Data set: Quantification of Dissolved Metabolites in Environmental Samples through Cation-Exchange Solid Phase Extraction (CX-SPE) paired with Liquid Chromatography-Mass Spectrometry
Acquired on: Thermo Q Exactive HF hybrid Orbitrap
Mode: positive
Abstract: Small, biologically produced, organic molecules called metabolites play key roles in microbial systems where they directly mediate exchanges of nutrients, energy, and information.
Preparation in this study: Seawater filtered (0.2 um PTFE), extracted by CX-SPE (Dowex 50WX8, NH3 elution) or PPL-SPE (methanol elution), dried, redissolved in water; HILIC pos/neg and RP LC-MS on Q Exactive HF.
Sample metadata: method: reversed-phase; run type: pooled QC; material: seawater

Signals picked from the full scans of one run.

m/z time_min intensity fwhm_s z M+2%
395.169 0.95 8.9e4 1 - -
189.083 0.95 8.6e4 1 - -
175.097 0.95 8.0e4 2 - -
225.033 0.96 6.1e5 2 1 -
225.534 0.96 4.7e5 2 2 -
163.050 0.96 2.2e5 2 - -
214.026 0.96 2.1e5 2 - -
167.549 0.96 1.9e5 22 - -
266.175 0.96 1.3e5 3 - -
172.019 0.96 1.1e5 10 - -
230.034 0.96 1.0e5 2 - -
268.176 0.96 1.0e5 2 - -
109.076 0.96 9.0e4 3 - -
221.092 0.96 7.6e4 2 - -
99.081 0.96 7.6e4 8 - -
152.997 0.96 7.4e4 21 - -
252.974 0.96 6.9e4 6 - -
208.133 0.97 4.8e5 4 - -
184.003 0.97 4.7e5 7 - -
268.155 0.97 2.3e5 3 - -
159.113 0.97 1.4e5 3 - -
186.185 0.97 1.0e5 70 - -
162.033 0.97 9.1e4 1 - -
237.001 0.97 8.2e4 13 - -
177.552 0.97 7.2e4 6 - -
137.971 0.97 6.9e4 4 - -
228.232 0.97 6.7e4 7 - -
99.056 0.97 6.4e4 4 - -
132.004 0.97 2.6e5 17 - -
284.081 0.97 2.1e5 2 - -
194.066 0.97 2.0e5 2 - -
207.985 0.97 1.8e5 6 - -
337.082 0.97 1.6e5 3 - -
197.024 0.97 1.2e5 2 - -
209.103 0.97 1.0e5 1 - -
187.079 0.97 8.4e4 3 - -
152.036 0.97 8.4e4 3 - -
169.097 0.98 3.4e5 3 - -
295.014 0.98 2.3e5 3 - -
126.990 0.98 1.7e5 217 - -
203.139 0.98 1.6e5 4 - -
152.107 0.98 1.5e5 4 - -
188.128 0.98 1.5e5 7 - -
118.050 0.98 1.2e5 2 - -
134.987 0.98 9.7e4 10 - -
193.567 0.98 9.3e4 1 - -
184.555 0.98 9.2e4 2 - -
260.002 0.98 7.8e4 20 - -
201.066 0.98 7.1e4 2 - -
213.970 0.98 6.6e4 3 - -
179.064 0.98 6.5e4 20 - -
171.035 0.98 5.4e5 44 - -
282.170 0.98 2.7e5 3 - -
147.044 0.98 2.3e5 3 - -
162.007 0.98 1.8e5 25 - -
267.019 0.98 1.0e5 2 - -
267.145 0.99 5.0e5 3 1 -
180.102 0.99 3.3e5 3 - -
119.049 0.99 3.0e5 3 - -
231.971 0.99 2.2e5 5 - -
266.034 0.99 1.2e5 2 - -
91.028 0.99 1.1e5 13 - -
664.117 0.99 1.0e5 12 - -
240.123 0.99 1.0e5 6 - -
208.955 0.99 9.5e4 5 - -
149.060 0.99 6.9e4 6 - -
141.066 0.99 6.8e4 3 - -
148.039 0.99 6.7e4 3 - -
198.001 0.99 1.8e5 26 - -
195.959 0.99 1.5e5 6 - -
153.066 0.99 1.1e5 3 - -
141.102 0.99 8.4e4 3 - -
174.149 0.99 8.4e4 2 - -
115.958 0.99 6.6e4 3 - -
116.002 1.00 4.0e5 323 - -
156.066 1.00 2.6e5 3 - -
232.928 1.00 1.1e5 5 - -
298.042 1.00 1.0e5 25 - -
233.967 1.00 9.4e4 5 - -
237.032 1.00 8.4e4 6 - -
225.030 1.00 8.1e4 7 - -
178.086 1.00 8.0e4 6 - -
121.065 1.00 6.9e4 2 - -
122.020 1.00 6.2e5 146 - -
218.975 1.00 3.2e5 8 - -
160.987 1.00 2.9e5 5 - -
237.087 1.00 1.4e5 5 - -
110.522 1.00 1.2e5 4 - -
180.052 1.00 1.1e5 2 - -
247.116 1.00 9.2e4 1 - -
183.989 1.00 8.2e4 11 - -
168.565 1.00 7.4e4 6 - -
207.105 1.01 3.2e5 3 - -
124.076 1.01 2.8e5 3 - -
169.032 1.01 2.3e5 2 - -
188.563 1.01 1.9e5 17 - -
101.071 1.01 1.6e5 2 - -
167.963 1.01 1.4e5 12 - -
174.124 1.01 1.4e5 4 - -
184.986 1.01 1.4e5 148 - -
